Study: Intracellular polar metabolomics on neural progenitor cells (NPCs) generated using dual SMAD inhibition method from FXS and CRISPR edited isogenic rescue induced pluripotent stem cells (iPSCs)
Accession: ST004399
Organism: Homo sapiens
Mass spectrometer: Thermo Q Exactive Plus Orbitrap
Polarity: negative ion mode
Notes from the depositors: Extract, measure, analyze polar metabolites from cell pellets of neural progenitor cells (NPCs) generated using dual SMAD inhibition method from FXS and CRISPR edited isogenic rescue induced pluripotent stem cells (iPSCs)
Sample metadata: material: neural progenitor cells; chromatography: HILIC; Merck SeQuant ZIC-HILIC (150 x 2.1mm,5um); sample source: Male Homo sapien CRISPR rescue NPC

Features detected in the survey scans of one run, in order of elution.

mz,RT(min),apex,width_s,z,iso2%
185.154,11.15,8.0e4,39,-,-
191.093,11.15,7.9e4,6,-,-
478.922,11.15,9.5e4,13,1,-
80.964,11.17,5.9e5,6,-,-
91.029,11.17,4.6e5,7,-,-
604.071,11.17,3.5e5,10,1,8
458.923,11.17,2.0e5,13,1,-
117.055,11.17,1.0e5,12,-,-
111.055,11.17,8.1e4,14,-,-
162.077,11.17,7.4e4,13,-,-
188.057,11.17,7.2e4,9,-,-
94.992,11.20,2.2e5,16,-,-
314.880,11.20,1.5e5,13,-,-
150.055,11.20,8.2e4,101,-,-
380.945,11.20,7.2e4,13,-,-
254.913,11.22,2.0e5,16,-,-
235.913,11.22,1.7e5,23,-,-
191.043,11.22,1.1e5,12,-,-
134.041,11.22,1.0e5,10,-,-
184.985,11.22,9.8e4,17,-,-
191.038,11.22,7.2e4,13,-,-
253.924,11.24,1.4e5,27,-,-
165.040,11.24,1.2e5,61,-,-
236.910,11.24,1.1e5,27,-,-
171.077,11.24,9.1e4,166,-,-
295.880,11.24,7.2e4,19,-,-
132.029,11.24,7.1e4,7,-,-
294.881,11.25,2.8e5,23,-,-
331.902,11.25,8.0e4,25,-,-
313.891,11.27,1.7e5,22,1,-
348.913,11.27,1.2e5,19,-,-
135.970,11.27,1.0e5,87,-,-
191.104,11.27,8.7e4,7,-,-
426.890,11.27,8.6e4,17,1,13
251.470,11.27,6.0e5,13,2,-
462.068,11.27,1.4e5,9,1,-
402.011,11.27,8.1e4,15,-,-
503.947,11.29,4.4e5,12,1,-
269.519,11.29,1.4e5,9,2,-
314.888,11.29,9.2e4,53,-,-
308.507,11.29,8.3e4,9,-,-
330.902,11.30,4.2e5,27,-,-
369.000,11.30,2.8e5,14,1,-
521.958,11.30,1.7e5,13,1,15
260.475,11.30,7.6e4,13,-,-
230.530,11.32,4.8e5,9,-,-
390.869,11.32,2.3e5,28,1,-
372.858,11.32,1.9e5,22,1,-
408.880,11.32,1.4e5,25,-,-
175.946,11.32,1.4e5,23,-,-
444.012,11.32,1.3e5,9,1,-
402.057,11.32,1.2e5,9,-,-
260.513,11.32,1.0e5,10,-,-
154.965,11.32,9.4e4,13,-,-
124.039,11.34,8.6e5,6,-,-
191.010,11.34,3.0e5,12,-,-
287.052,11.34,1.7e5,9,-,-
252.468,11.34,9.4e4,9,-,-
254.921,11.34,8.9e4,28,-,-
152.046,11.34,7.1e4,6,-,-
191.012,11.36,3.0e5,7,-,-
502.930,11.36,2.3e5,23,-,-
133.040,11.36,1.6e5,6,-,-
146.071,11.36,9.9e4,6,-,-
130.035,11.36,8.4e4,14,-,-
133.059,11.36,7.6e4,6,-,-
156.056,11.36,7.5e4,6,-,-
154.998,11.39,3.0e5,13,-,-
179.034,11.39,9.1e4,68,-,-
156.066,11.39,8.9e4,22,-,-
152.071,11.39,8.5e4,29,-,-
164.071,11.39,7.4e4,17,-,-
180.066,11.39,7.3e4,20,-,-
94.976,11.41,1.1e5,7,-,-
94.992,11.44,2.4e5,6,-,-
174.040,11.44,1.5e5,58,-,-
122.975,11.44,1.0e5,40,-,-
152.001,11.46,3.0e5,45,-,-
131.082,11.46,1.7e5,17,-,-
212.094,11.46,8.1e4,17,-,-
163.049,11.46,7.4e4,19,-,-
133.059,11.46,7.4e4,9,-,-
134.051,11.48,9.8e4,30,-,-
178.061,11.48,8.0e4,38,-,-
432.126,11.51,2.6e5,14,1,-
124.006,11.51,1.1e5,36,-,-
134.041,11.53,1.0e5,9,-,-
279.505,11.53,8.2e4,10,-,-
240.516,11.56,1.8e5,10,-,-
166.061,11.56,1.2e5,48,-,-
123.019,11.56,1.1e5,13,-,-
94.003,11.56,1.1e5,10,-,-
156.056,11.56,8.6e4,7,-,-
134.071,11.56,8.1e4,12,-,-
318.493,11.56,7.9e4,9,-,-
199.073,11.56,7.6e4,7,-,-
161.082,11.56,7.5e4,12,-,-
146.054,11.56,7.4e4,9,-,-
138.030,11.56,7.3e4,17,-,-
208.534,11.58,1.7e5,12,-,-
